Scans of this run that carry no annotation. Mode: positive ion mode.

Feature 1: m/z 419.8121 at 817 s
short, below 5%: [59.068	86.097	127.143	264.275	358.933	359.852	360.002	375.018	376.162	377.045	392.294	399.332	403.227	403.309]
medium, 5-30%: [403.377]
tall, above 30% of base peak: [419.813]

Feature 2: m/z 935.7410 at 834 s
medium, 5-30%: [877.636]
tall, above 30% of base peak: [877.657	877.670	877.678	877.699	877.707	935.735	935.752]

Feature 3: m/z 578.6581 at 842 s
medium, 5-30%: [102.132	175.147	301.144	520.131	520.331	520.501	524.736	526.329	526.826]
tall, above 30% of base peak: [578.650	578.661]

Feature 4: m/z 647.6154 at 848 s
medium, 5-30%: [627.647]
tall, above 30% of base peak: [629.584	629.598	629.613	629.620	629.627	647.607	647.615	647.622]

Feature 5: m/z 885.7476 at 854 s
tall, above 30% of base peak: [827.665	827.677	827.686	827.694	827.702	827.710	827.722	885.739	885.748	885.760]

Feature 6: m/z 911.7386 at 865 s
medium, 5-30%: [853.715]
tall, above 30% of base peak: [853.666	853.686	853.699	911.729	911.738	911.746]

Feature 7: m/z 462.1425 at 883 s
medium, 5-30%: [341.006	429.081	429.089	429.101	445.141]
tall, above 30% of base peak: [445.102	445.114	445.120	462.139	462.145]

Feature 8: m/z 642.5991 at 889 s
medium, 5-30%: [625.567]
tall, above 30% of base peak: [341.312	607.549	607.570	607.577	642.591	642.605]

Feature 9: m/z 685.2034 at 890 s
medium, 5-30%: [685.231	685.401	685.545]
tall, above 30% of base peak: [685.175	685.187	685.198	685.205	685.212	685.553	685.579	685.590	685.601	685.612	685.619	685.634	685.645	685.653]

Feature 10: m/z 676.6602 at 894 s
medium, 5-30%: [640.636]
tall, above 30% of base peak: [658.623	658.631	658.638	658.656	658.663	658.678	676.650	676.665]

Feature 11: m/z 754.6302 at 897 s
medium, 5-30%: [672.600	672.614	672.651]
tall, above 30% of base peak: [672.629	672.640	754.623]

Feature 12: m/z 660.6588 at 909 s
medium, 5-30%: [642.664]
tall, above 30% of base peak: [660.650	660.657	660.668]

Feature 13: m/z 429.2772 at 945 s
medium, 5-30%: [59.066	341.011]
tall, above 30% of base peak: [429.279]

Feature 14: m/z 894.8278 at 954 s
medium, 5-30%: [894.639	894.720	894.732	894.745	894.758	894.775	894.872]
tall, above 30% of base peak: [894.792	894.813	894.825	894.834	894.851	894.863]

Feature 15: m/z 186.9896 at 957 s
medium, 5-30%: [88.022	104.993	145.097	155.106	169.959]
tall, above 30% of base peak: [127.958	169.965	169.968	186.989]

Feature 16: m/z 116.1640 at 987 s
medium, 5-30%: [72.082]
tall, above 30% of base peak: [74.099]

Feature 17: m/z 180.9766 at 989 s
medium, 5-30%: [139.991	163.991]
tall, above 30% of base peak: [122.965	122.970	122.973	122.976	122.981	139.995	140.000	180.974	180.978]

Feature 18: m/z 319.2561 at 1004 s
medium, 5-30%: [274.983]
tall, above 30% of base peak: [319.253	319.258]

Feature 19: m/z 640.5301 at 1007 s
medium, 5-30%: [623.509]
tall, above 30% of base peak: [640.522	640.533]

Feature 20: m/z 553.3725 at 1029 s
medium, 5-30%: [495.245	509.939]
tall, above 30% of base peak: [553.366	553.376]

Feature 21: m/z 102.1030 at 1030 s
medium, 5-30%: [58.068]
tall, above 30% of base peak: [60.049	60.084	74.096	74.099]

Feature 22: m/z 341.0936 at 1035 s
medium, 5-30%: [59.061	179.021	239.086	280.926]
tall, above 30% of base peak: [341.095]

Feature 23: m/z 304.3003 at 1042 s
medium, 5-30%: [111.118	113.060	113.063	199.162	199.174	287.144	287.206	287.216	304.300]
tall, above 30% of base peak: [199.168	287.223]

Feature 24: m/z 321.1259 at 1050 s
medium, 5-30%: [262.982]
tall, above 30% of base peak: [321.130]

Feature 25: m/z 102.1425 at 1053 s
medium, 5-30%: [58.068]
tall, above 30% of base peak: [60.049	60.083	74.098]

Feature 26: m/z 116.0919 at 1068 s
short, below 5%: [72.084]
tall, above 30% of base peak: [74.099]

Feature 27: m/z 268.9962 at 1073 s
medium, 5-30%: [104.997	105.028	187.030]
tall, above 30% of base peak: [104.993	186.990	186.995	268.995	269.000]

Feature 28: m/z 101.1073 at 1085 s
medium, 5-30%: [55.058	58.895	59.073	60.048	83.003	83.050	83.084]
tall, above 30% of base peak: [59.063	101.103	101.106	101.111]

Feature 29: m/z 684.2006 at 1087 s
short, below 5%: [207.037	221.087	281.040	341.019	355.073	394.873	519.362	559.829	559.909	560.775	561.843	562.057	569.538]
medium, 5-30%: [429.084]
tall, above 30% of base peak: [684.192	684.199	684.210]

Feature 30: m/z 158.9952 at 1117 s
medium, 5-30%: [54.987	96.992	98.970	99.983	158.991	158.998]
tall, above 30% of base peak: [98.977	98.980]

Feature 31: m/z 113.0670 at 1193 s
medium, 5-30%: [56.055	59.065	67.091	69.036	69.043	71.073	84.081	84.993	95.050	95.087]
tall, above 30% of base peak: [70.070	113.066]

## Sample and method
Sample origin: Homo sapiens
Preparation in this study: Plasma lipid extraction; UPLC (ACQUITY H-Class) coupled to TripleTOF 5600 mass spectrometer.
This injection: material: plasma
Title: Comparable plasma lipid changes in patients with high-grade cervical intraepithelial neoplasia and patients with cervical cancer
